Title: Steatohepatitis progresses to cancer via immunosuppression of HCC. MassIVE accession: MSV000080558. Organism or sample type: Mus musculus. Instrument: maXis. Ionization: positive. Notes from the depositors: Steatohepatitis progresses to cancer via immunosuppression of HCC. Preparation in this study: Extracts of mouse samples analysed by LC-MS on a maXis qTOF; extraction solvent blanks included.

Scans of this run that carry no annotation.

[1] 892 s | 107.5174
| m/z | rel. int. |
|---|---|
| 86.0077 | 100 |
| 86.0722 | 15 |
| 87.0047 | 38 |
| 92.0449 | 22 |
| 93.0198 | 16 |
| 95.0125 | 83 |
| 96.0092 | 33 |
| 97.9527 | 20 |
| 98.0207 | 37 |
| 105.0129 | 17 |

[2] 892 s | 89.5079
| m/z | rel. int. |
|---|---|
| 78.0000 | 5 |
| 86.0075 | 13 |
| 87.0052 | 100 |

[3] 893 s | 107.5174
| m/z | rel. int. |
|---|---|
| 84.0168 | 5 |
| 85.9454 | 6 |
| 86.0072 | 100 |
| 87.0055 | 31 |
| 88.9508 | 4 |
| 93.0207 | 4 |
| 93.1111 | 5 |
| 95.0126 | 23 |
| 95.0988 | 6 |
| 96.0103 | 7 |
| 98.0156 | 14 |
| 104.0142 | 2 |

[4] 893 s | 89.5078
| m/z | rel. int. |
|---|---|
| 78.0003 | 9 |
| 86.0076 | 10 |
| 87.0053 | 100 |
| 87.0558 | 2 |

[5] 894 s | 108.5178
| m/z | rel. int. |
|---|---|
| 78.0004 | 10 |
| 82.9978 | 2 |
| 86.0078 | 15 |
| 87.0053 | 100 |
| 95.0109 | 6 |
| 96.0104 | 66 |
| 98.0147 | 4 |
| 99.0138 | 4 |
| 99.9484 | 6 |
| 105.0147 | 6 |

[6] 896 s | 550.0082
| m/z | rel. int. |
|---|---|
| 74.9350 | 3 |
| 115.9597 | 17 |
| 133.9692 | 10 |
| 135.9709 | 2 |
| 212.9140 | 2 |
| 248.8961 | 2 |
| 321.9312 | 3 |
| 411.0182 | 2 |
| 428.2762 | 2 |
| 456.4289 | 2 |
| 470.9796 | 2 |
| 480.7276 | 2 |
| 486.9579 | 2 |
| 504.5784 | 2 |
| 515.7083 | 3 |
| 522.8869 | 2 |
| 525.9937 | 4 |
| 526.4933 | 5 |
| 526.7802 | 2 |
| 526.9929 | 100 |
| 527.4960 | 23 |
| 527.9925 | 8 |
| 537.0010 | 8 |
| 537.4974 | 4 |
| 537.9955 | 9 |
| 538.4484 | 2 |
| 538.5006 | 12 |
| 538.9944 | 4 |

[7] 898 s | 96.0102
| m/z | rel. int. |
|---|---|
| 78.0008 | 9 |
| 81.9360 | 3 |
| 82.9995 | 8 |
| 86.0069 | 22 |
| 87.0049 | 100 |
| 88.0078 | 6 |
| 88.9518 | 7 |
| 90.9493 | 8 |
| 94.0150 | 2 |
| 96.0098 | 70 |

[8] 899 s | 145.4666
| m/z | rel. int. |
|---|---|
| 79.0192 | 11 |
| 81.0351 | 9 |
| 84.0810 | 11 |
| 84.9596 | 31 |
| 88.9098 | 12 |
| 88.9680 | 8 |
| 89.9417 | 9 |
| 103.9417 | 9 |
| 114.9634 | 17 |
| 116.9463 | 15 |
| 116.9664 | 20 |
| 117.9789 | 14 |
| 118.9432 | 10 |
| 119.9751 | 31 |
| 121.9666 | 100 |
| 122.0327 | 12 |
| 123.9620 | 27 |
| 124.9846 | 12 |
| 127.0356 | 8 |
| 127.9439 | 9 |
| 128.9497 | 15 |
| 129.9752 | 13 |
| 131.9661 | 15 |
| 133.9441 | 8 |
| 133.9561 | 9 |
| 134.0108 | 19 |
| 140.9740 | 13 |
| 141.0172 | 13 |

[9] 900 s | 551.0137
| m/z | rel. int. |
|---|---|
| 115.9623 | 11 |
| 133.9707 | 8 |
| 231.0818 | 4 |
| 438.5376 | 4 |
| 490.2718 | 5 |
| 491.8667 | 4 |
| 501.4851 | 5 |
| 513.1476 | 5 |
| 518.2071 | 5 |
| 518.4733 | 5 |
| 523.9583 | 4 |
| 526.5116 | 6 |
| 526.9907 | 100 |
| 527.4974 | 19 |
| 527.9810 | 6 |
| 528.0206 | 7 |
| 529.5135 | 4 |
| 529.6232 | 5 |
| 536.9959 | 14 |
| 537.5046 | 13 |
| 537.9761 | 4 |
| 538.4994 | 74 |
| 539.0029 | 34 |
| 539.5031 | 13 |
| 540.0026 | 9 |
| 540.4877 | 14 |
| 543.5003 | 5 |
| 545.9728 | 5 |

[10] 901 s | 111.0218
| m/z | rel. int. |
|---|---|
| 78.0005 | 9 |
| 86.0094 | 4 |
| 87.0052 | 100 |
| 88.0069 | 2 |
| 90.9485 | 10 |
| 95.0133 | 2 |
| 96.0102 | 49 |
| 97.0098 | 3 |
| 98.0114 | 2 |
| 99.9480 | 13 |
| 105.0143 | 3 |
| 106.0158 | 5 |
